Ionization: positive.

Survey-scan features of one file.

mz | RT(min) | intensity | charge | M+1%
391.973 | 0.28 | 1.4e4 | - | -
357.068 | 0.28 | 1.3e4 | - | -
351.140 | 0.28 | 1.2e4 | - | -
367.222 | 0.28 | 9.5e3 | - | -
395.239 | 0.29 | 3.4e4 | - | -
354.374 | 0.29 | 2.4e4 | - | -
383.241 | 0.29 | 2.3e4 | - | -
375.323 | 0.29 | 2.3e4 | - | -
396.344 | 0.29 | 2.0e4 | - | -
350.949 | 0.29 | 1.8e4 | - | -
398.361 | 0.29 | 1.8e4 | - | -
397.348 | 0.29 | 1.6e4 | - | -
359.168 | 0.29 | 1.6e4 | - | -
352.392 | 0.29 | 1.2e4 | - | -
363.250 | 0.30 | 3.6e4 | - | -
376.960 | 0.30 | 3.4e4 | - | -
365.229 | 0.30 | 3.3e4 | - | -
385.147 | 0.30 | 2.2e4 | - | -
354.202 | 0.30 | 1.9e4 | - | -
370.913 | 0.30 | 1.6e4 | - | -
358.963 | 0.30 | 1.5e4 | - | -
378.200 | 0.30 | 1.5e4 | - | -
359.086 | 0.30 | 1.4e4 | - | -
389.193 | 0.30 | 1.4e4 | - | -
393.168 | 0.30 | 1.4e4 | - | -
364.181 | 0.30 | 1.4e4 | - | -
355.367 | 0.30 | 8.2e3 | - | -
357.262 | 0.32 | 3.3e4 | - | -
379.175 | 0.32 | 3.0e4 | - | -
382.949 | 0.32 | 2.5e4 | - | -
381.013 | 0.32 | 2.5e4 | - | -
355.321 | 0.32 | 2.4e4 | - | -
372.102 | 0.32 | 2.1e4 | - | -
358.336 | 0.32 | 2.0e4 | 2 | 58
399.190 | 0.32 | 2.0e4 | - | -
380.313 | 0.32 | 1.7e4 | - | -
390.255 | 0.32 | 1.5e4 | - | -
395.169 | 0.32 | 1.4e4 | - | -
386.240 | 0.32 | 1.4e4 | - | -
381.167 | 0.32 | 1.3e4 | - | -
359.003 | 0.32 | 1.2e4 | - | -
380.927 | 0.32 | 1.1e4 | - | -
382.368 | 0.33 | 3.2e4 | - | -
380.999 | 0.33 | 3.2e4 | - | -
361.962 | 0.33 | 3.1e4 | - | -
384.218 | 0.33 | 3.0e4 | - | -
351.193 | 0.33 | 2.8e4 | - | -
373.271 | 0.33 | 2.5e4 | - | -
371.294 | 0.33 | 2.0e4 | - | -
370.429 | 0.33 | 1.9e4 | - | -
393.242 | 0.33 | 1.7e4 | - | -
370.402 | 0.33 | 1.7e4 | - | -
375.933 | 0.33 | 1.6e4 | - | -
382.440 | 0.33 | 1.3e4 | - | -
356.066 | 0.33 | 1.2e4 | - | -
354.225 | 0.33 | 9.1e3 | - | -
358.996 | 0.33 | 8.8e3 | - | -
368.976 | 0.34 | 3.3e4 | - | -
364.951 | 0.34 | 3.3e4 | - | -
365.193 | 0.34 | 3.3e4 | - | -
395.294 | 0.34 | 3.1e4 | - | -
393.188 | 0.34 | 3.1e4 | - | -
390.357 | 0.34 | 3.0e4 | - | -
374.282 | 0.34 | 2.6e4 | - | -
388.341 | 0.34 | 2.4e4 | - | -
391.209 | 0.34 | 2.2e4 | - | -
378.978 | 0.34 | 2.1e4 | - | -
389.266 | 0.34 | 1.9e4 | - | -
361.014 | 0.34 | 1.6e4 | - | -
398.274 | 0.35 | 3.0e4 | - | -
360.191 | 0.35 | 2.8e4 | - | -
351.289 | 0.35 | 2.7e4 | - | -
394.368 | 0.35 | 2.1e4 | - | -
354.939 | 0.35 | 2.0e4 | - | -
393.284 | 0.35 | 2.0e4 | - | -
378.274 | 0.35 | 1.8e4 | - | -
404.944 | 0.42 | 1.8e3 | - | -
437.325 | 0.42 | 1.1e3 | - | -
421.969 | 0.42 | 7.7e2 | - | -
412.321 | 0.44 | 2.6e3 | - | -
409.292 | 0.45 | 3.9e3 | - | -
409.217 | 0.45 | 2.2e3 | - | -
412.379 | 0.45 | 2.1e3 | - | -
432.350 | 0.45 | 1.7e3 | - | -
440.320 | 0.45 | 1.3e3 | - | -
411.141 | 0.45 | 1.1e3 | - | -
421.201 | 0.46 | 2.3e3 | - | -
423.401 | 0.46 | 1.8e3 | - | -
423.200 | 0.47 | 5.6e3 | - | -
427.220 | 0.47 | 4.4e3 | - | -
402.234 | 0.47 | 2.9e3 | - | -
415.249 | 0.47 | 2.3e3 | - | -
408.793 | 0.47 | 1.8e3 | - | -
424.326 | 0.47 | 1.7e3 | - | -
438.432 | 0.47 | 1.4e3 | - | -
409.233 | 0.48 | 1.2e4 | 1 | 27
407.314 | 0.48 | 1.0e4 | - | -
404.958 | 0.48 | 5.1e3 | - | -
401.213 | 0.48 | 4.9e3 | - | -
410.411 | 0.48 | 3.9e3 | - | -
444.961 | 0.48 | 2.7e3 | - | -
406.992 | 0.48 | 2.6e3 | - | -
435.004 | 0.48 | 2.1e3 | - | -
413.157 | 0.48 | 2.0e3 | - | -
420.405 | 0.48 | 1.9e3 | - | -
438.363 | 0.48 | 1.8e3 | - | -
445.311 | 0.48 | 1.8e3 | - | -
423.251 | 0.48 | 1.8e3 | - | -
444.367 | 0.48 | 1.7e3 | - | -
405.147 | 0.48 | 1.7e3 | - | -
426.467 | 0.48 | 1.7e3 | - | -
427.339 | 0.48 | 1.7e3 | - | -
440.321 | 0.48 | 1.5e3 | - | -
433.403 | 0.48 | 1.5e3 | - | -
429.992 | 0.48 | 1.4e3 | - | -
410.187 | 0.50 | 1.1e4 | - | -
403.262 | 0.50 | 9.5e3 | - | -
419.239 | 0.50 | 8.2e3 | - | -
417.262 | 0.50 | 5.7e3 | - | -
433.365 | 0.50 | 5.5e3 | 2 | 46
424.961 | 0.50 | 4.9e3 | 1 | 29
402.376 | 0.50 | 4.6e3 | - | -
434.008 | 0.50 | 4.3e3 | - | -
434.362 | 0.50 | 4.3e3 | - | -
405.006 | 0.50 | 4.0e3 | - | -
406.943 | 0.50 | 4.0e3 | - | -
417.282 | 0.50 | 4.0e3 | - | -
413.229 | 0.50 | 3.9e3 | - | -
436.943 | 0.50 | 3.5e3 | - | -
449.359 | 0.50 | 3.2e3 | - | -
424.451 | 0.50 | 3.0e3 | - | -
437.286 | 0.50 | 2.6e3 | - | -
447.258 | 0.50 | 2.6e3 | - | -
436.427 | 0.50 | 2.4e3 | - | -
416.228 | 0.50 | 2.3e3 | - | -
418.282 | 0.50 | 2.3e3 | - | -
425.230 | 0.50 | 2.2e3 | - | -
402.915 | 0.50 | 2.2e3 | - | -
427.193 | 0.50 | 2.0e3 | - | -
438.379 | 0.50 | 2.0e3 | - | -
424.380 | 0.50 | 1.9e3 | - | -
426.408 | 0.50 | 1.8e3 | - | -
423.162 | 0.50 | 1.8e3 | - | -
430.262 | 0.50 | 1.7e3 | - | -
433.201 | 0.50 | 1.6e3 | - | -
440.446 | 0.50 | 1.6e3 | - | -
401.994 | 0.50 | 1.6e3 | - | -
415.174 | 0.50 | 1.6e3 | - | -
402.104 | 0.50 | 1.6e3 | - | -
426.988 | 0.51 | 2.0e4 | - | -
410.386 | 0.51 | 1.8e4 | - | -
406.353 | 0.51 | 1.5e4 | 1 | 29
404.276 | 0.51 | 1.5e4 | 1 | 26
420.346 | 0.51 | 1.3e4 | - | -
447.848 | 0.51 | 1.1e4 | 1 | 32
400.960 | 0.51 | 1.1e4 | - | -
409.256 | 0.51 | 1.0e4 | - | -
418.368 | 0.51 | 1.0e4 | - | -
401.286 | 0.51 | 1.0e4 | - | -
407.295 | 0.51 | 8.3e3 | - | -
411.362 | 0.51 | 7.5e3 | - | -
419.372 | 0.51 | 6.8e3 | - | -
433.329 | 0.51 | 6.8e3 | - | -
422.397 | 0.51 | 6.0e3 | - | -
407.009 | 0.51 | 5.7e3 | - | -
415.358 | 0.51 | 5.6e3 | - | -
411.094 | 0.51 | 5.3e3 | 1 | 31
414.918 | 0.51 | 5.1e3 | - | -
411.384 | 0.51 | 5.1e3 | - | -
421.256 | 0.51 | 5.0e3 | - | -
408.961 | 0.51 | 4.8e3 | - | -
417.299 | 0.51 | 4.7e3 | - | -
416.353 | 0.51 | 4.5e3 | - | -
429.089 | 0.51 | 4.4e3 | 1 | 40
408.272 | 0.51 | 4.2e3 | - | -
402.881 | 0.51 | 3.9e3 | - | -
425.305 | 0.51 | 3.7e3 | - | -
423.383 | 0.51 | 3.7e3 | - | -
448.282 | 0.51 | 3.5e3 | - | -
438.300 | 0.51 | 3.1e3 | - | -
421.182 | 0.51 | 3.1e3 | - | -
416.323 | 0.51 | 2.8e3 | - | -
405.208 | 0.51 | 2.7e3 | - | -
444.928 | 0.51 | 2.6e3 | - | -
416.285 | 0.51 | 2.3e3 | - | -
409.976 | 0.51 | 2.3e3 | - | -
418.227 | 0.51 | 2.3e3 | - | -
408.433 | 0.51 | 2.2e3 | - | -
439.506 | 0.51 | 2.2e3 | - | -
423.991 | 0.51 | 2.1e3 | - | -
440.341 | 0.51 | 2.0e3 | - | -
437.398 | 0.51 | 2.0e3 | - | -
449.324 | 0.51 | 2.0e3 | - | -
414.962 | 0.51 | 2.0e3 | - | -
416.373 | 0.51 | 1.8e3 | - | -
444.208 | 0.51 | 1.7e3 | - | -
400.396 | 0.51 | 1.7e3 | - | -
412.923 | 0.51 | 1.7e3 | - | -
403.015 | 0.51 | 1.6e3 | - | -
418.858 | 0.51 | 1.5e3 | - | -
429.280 | 0.51 | 1.5e3 | - | -
436.399 | 0.51 | 1.4e3 | - | -
402.345 | 0.52 | 3.5e4 | - | -
414.325 | 0.52 | 3.0e4 | - | -
442.301 | 0.52 | 2.3e4 | 1 | 12
404.389 | 0.52 | 2.3e4 | 1 | 33
421.221 | 0.52 | 1.9e4 | - | -
412.352 | 0.52 | 1.9e4 | - | -
403.306 | 0.52 | 1.8e4 | 1 | 25
413.304 | 0.52 | 1.8e4 | 1 | 15
405.226 | 0.52 | 1.6e4 | 1 | 22
409.162 | 0.52 | 1.5e4 | - | -
425.340 | 0.52 | 1.5e4 | - | -
404.910 | 0.52 | 1.5e4 | 1 | 24
433.905 | 0.52 | 1.5e4 | 1 | 20
405.261 | 0.52 | 1.3e4 | - | -
411.310 | 0.52 | 1.2e4 | - | -
415.143 | 0.52 | 1.2e4 | - | -
417.335 | 0.52 | 1.2e4 | 1 | 26
409.283 | 0.52 | 8.8e3 | - | -
425.287 | 0.52 | 8.5e3 | - | -
422.344 | 0.52 | 7.7e3 | - | -
419.349 | 0.52 | 7.5e3 | - | -
441.188 | 0.52 | 7.3e3 | 1 | 29
425.258 | 0.52 | 7.2e3 | - | -
426.219 | 0.52 | 7.1e3 | - | -
422.266 | 0.52 | 6.8e3 | - | -
423.235 | 0.52 | 6.7e3 | - | -
426.940 | 0.52 | 6.7e3 | - | -
404.327 | 0.52 | 6.5e3 | - | -
439.319 | 0.52 | 6.3e3 | - | -
431.325 | 0.52 | 6.3e3 | - | -
427.282 | 0.52 | 6.1e3 | - | -
443.389 | 0.52 | 5.6e3 | - | -
425.117 | 0.52 | 5.5e3 | 1 | 22
437.341 | 0.52 | 5.2e3 | - | -
421.308 | 0.52 | 5.2e3 | 1 | 34
410.400 | 0.52 | 4.8e3 | - | -
413.376 | 0.52 | 4.7e3 | - | -
437.303 | 0.52 | 4.5e3 | - | -
432.941 | 0.52 | 4.3e3 | - | -
419.388 | 0.52 | 4.3e3 | - | -
407.186 | 0.52 | 4.2e3 | - | -
433.220 | 0.52 | 4.1e3 | - | -
400.307 | 0.52 | 4.1e3 | - | -
447.382 | 0.52 | 4.1e3 | - | -
436.340 | 0.52 | 3.8e3 | - | -
407.167 | 0.52 | 3.8e3 | - | -
437.435 | 0.52 | 3.8e3 | - | -
408.244 | 0.52 | 3.5e3 | - | -
412.190 | 0.52 | 3.4e3 | 1 | 42
410.436 | 0.52 | 3.3e3 | - | -
442.357 | 0.52 | 3.2e3 | - | -
447.403 | 0.52 | 3.1e3 | - | -
423.217 | 0.52 | 2.9e3 | - | -
410.472 | 0.52 | 2.9e3 | - | -
420.334 | 0.52 | 2.8e3 | - | -
443.223 | 0.52 | 2.8e3 | - | -
400.415 | 0.52 | 2.7e3 | - | -
438.239 | 0.52 | 2.6e3 | - | -
400.921 | 0.52 | 2.6e3 | - | -
419.184 | 0.52 | 2.6e3 | - | -
439.230 | 0.52 | 2.4e3 | - | -
436.372 | 0.52 | 2.3e3 | - | -
429.172 | 0.52 | 2.3e3 | - | -
434.938 | 0.52 | 2.2e3 | - | -
402.895 | 0.52 | 2.1e3 | - | -
422.965 | 0.52 | 2.0e3 | - | -
407.098 | 0.52 | 1.9e3 | - | -
407.081 | 0.52 | 1.8e3 | 3 | 102
445.402 | 0.52 | 1.8e3 | - | -
445.257 | 0.52 | 1.7e3 | - | -
433.347 | 0.52 | 1.7e3 | - | -
466.253 | 0.56 | 8.8e3 | - | -
451.250 | 0.56 | 5.9e3 | - | -
451.200 | 0.56 | 5.8e3 | - | -
460.493 | 0.56 | 3.4e3 | - | -
482.345 | 0.56 | 3.1e3 | - | -
482.963 | 0.56 | 2.7e3 | - | -
463.017 | 0.57 | 9.9e3 | - | -
454.281 | 0.57 | 9.5e3 | - | -
472.363 | 0.57 | 6.6e3 | - | -
485.287 | 0.57 | 5.8e3 | - | -
455.189 | 0.57 | 5.3e3 | - | -
460.274 | 0.57 | 5.1e3 | - | -
467.260 | 0.57 | 4.8e3 | - | -
479.176 | 0.57 | 4.4e3 | - | -
465.283 | 0.57 | 3.7e3 | - | -
493.837 | 0.57 | 2.8e3 | - | -
482.493 | 0.58 | 5.0e3 | - | -
456.353 | 0.58 | 3.7e3 | - | -
477.446 | 0.58 | 3.5e3 | - | -
495.532 | 0.58 | 3.2e3 | - | -
450.467 | 0.58 | 2.5e3 | - | -
455.277 | 0.59 | 7.1e3 | - | -
471.366 | 0.59 | 6.9e3 | - | -
457.000 | 0.59 | 6.8e3 | - | -
464.449 | 0.59 | 5.2e3 | - | -
461.231 | 0.59 | 4.4e3 | - | -
457.145 | 0.59 | 3.3e3 | - | -
460.201 | 0.59 | 3.1e3 | - | -
464.482 | 0.59 | 2.8e3 | - | -
457.441 | 0.59 | 2.6e3 | - | -
453.522 | 0.59 | 2.4e3 | - | -
498.239 | 0.60 | 1.7e4 | 1 | 20
480.331 | 0.60 | 1.1e4 | - | -
456.440 | 0.60 | 5.2e3 | - | -
475.251 | 0.60 | 4.9e3 | - | -
451.171 | 0.60 | 2.8e3 | - | -
476.286 | 0.60 | 2.7e3 | - | -
451.210 | 0.61 | 8.3e3 | - | -
456.227 | 0.61 | 6.2e3 | - | -
484.384 | 0.61 | 5.8e3 | - | -
451.266 | 0.61 | 5.1e3 | - | -
450.431 | 0.61 | 4.6e3 | - | -
465.953 | 0.61 | 4.3e3 | - | -
490.865 | 0.61 | 3.9e3 | - | -
479.228 | 0.61 | 3.5e3 | - | -
457.202 | 0.61 | 2.6e3 | - | -
464.379 | 0.63 | 1.4e4 | - | -
455.334 | 0.63 | 1.2e4 | - | -
467.277 | 0.63 | 1.2e4 | 1 | 32
465.315 | 0.63 | 1.1e4 | - | -
495.390 | 0.63 | 1.1e4 | - | -
453.429 | 0.63 | 1.0e4 | - | -
487.520 | 0.63 | 8.4e3 | - | -
481.241 | 0.63 | 6.7e3 | - | -
453.486 | 0.63 | 6.3e3 | - | -
451.321 | 0.63 | 6.1e3 | - | -
450.269 | 0.63 | 5.5e3 | - | -
469.203 | 0.63 | 5.5e3 | - | -
478.249 | 0.63 | 5.1e3 | - | -
492.839 | 0.63 | 5.0e3 | - | -
462.253 | 0.63 | 4.8e3 | - | -
477.334 | 0.63 | 4.7e3 | - | -
494.284 | 0.63 | 4.4e3 | - | -
467.316 | 0.63 | 4.4e3 | - | -
471.019 | 0.63 | 4.4e3 | - | -
492.479 | 0.63 | 4.4e3 | - | -
478.361 | 0.63 | 4.2e3 | - | -
485.789 | 0.63 | 4.2e3 | - | -
483.274 | 0.63 | 3.1e3 | - | -
467.097 | 0.63 | 2.9e3 | - | -
463.355 | 0.64 | 2.5e4 | - | -
451.230 | 0.64 | 1.6e4 | 1 | 37
450.358 | 0.64 | 1.3e4 | - | -
475.153 | 0.64 | 1.1e4 | - | -
499.378 | 0.64 | 1.0e4 | - | -
460.931 | 0.64 | 8.4e3 | - | -
467.352 | 0.64 | 7.7e3 | - | -
481.462 | 0.64 | 6.7e3 | 1 | 39
451.303 | 0.64 | 6.4e3 | - | -
485.435 | 0.64 | 6.2e3 | - | -
471.162 | 0.64 | 5.8e3 | - | -
484.436 | 0.64 | 5.7e3 | - | -
454.462 | 0.64 | 5.3e3 | - | -
450.296 | 0.64 | 5.0e3 | - | -
492.320 | 0.64 | 4.7e3 | - | -
490.461 | 0.64 | 4.5e3 | 2 | 97
486.503 | 0.64 | 4.3e3 | - | -
481.553 | 0.64 | 4.3e3 | - | -
487.843 | 0.64 | 3.9e3 | - | -
472.239 | 0.64 | 3.8e3 | - | -
460.164 | 0.64 | 3.5e3 | - | -
497.511 | 0.64 | 3.4e3 | - | -
473.176 | 0.64 | 3.2e3 | - | -
453.945 | 0.64 | 3.1e3 | - | -
454.212 | 0.65 | 2.2e4 | - | -
455.352 | 0.65 | 1.7e4 | - | -
481.312 | 0.65 | 1.5e4 | - | -
463.203 | 0.65 | 1.3e4 | - | -
467.298 | 0.65 | 1.1e4 | 1 | 27
464.953 | 0.65 | 1.1e4 | - | -
452.519 | 0.65 | 8.8e3 | - | -
483.382 | 0.65 | 8.6e3 | - | -
482.780 | 0.65 | 8.6e3 | - | -
466.315 | 0.65 | 6.6e3 | - | -
481.190 | 0.65 | 6.2e3 | - | -
465.925 | 0.65 | 5.6e3 | 2 | 83
459.940 | 0.65 | 5.6e3 | - | -
460.311 | 0.65 | 5.4e3 | - | -
459.905 | 0.65 | 5.3e3 | - | -
456.820 | 0.65 | 4.7e3 | - | -
478.534 | 0.65 | 4.6e3 | - | -
494.250 | 0.65 | 4.0e3 | - | -
462.434 | 0.65 | 3.6e3 | - | -
462.997 | 0.65 | 3.0e3 | - | -
489.209 | 0.65 | 2.9e3 | - | -
474.872 | 0.66 | 2.1e4 | 1 | 28
478.383 | 0.66 | 1.9e4 | - | -
480.485 | 0.66 | 1.9e4 | - | -
471.308 | 0.66 | 1.6e4 | 1 | 38
453.298 | 0.66 | 1.5e4 | - | -
468.910 | 0.66 | 1.4e4 | 2 | 80
456.984 | 0.66 | 1.4e4 | 1 | 34
485.382 | 0.66 | 1.4e4 | - | -
475.322 | 0.66 | 1.3e4 | - | -
488.233 | 0.66 | 1.3e4 | - | -
483.345 | 0.66 | 1.2e4 | 1 | 36
479.392 | 0.66 | 1.1e4 | - | -
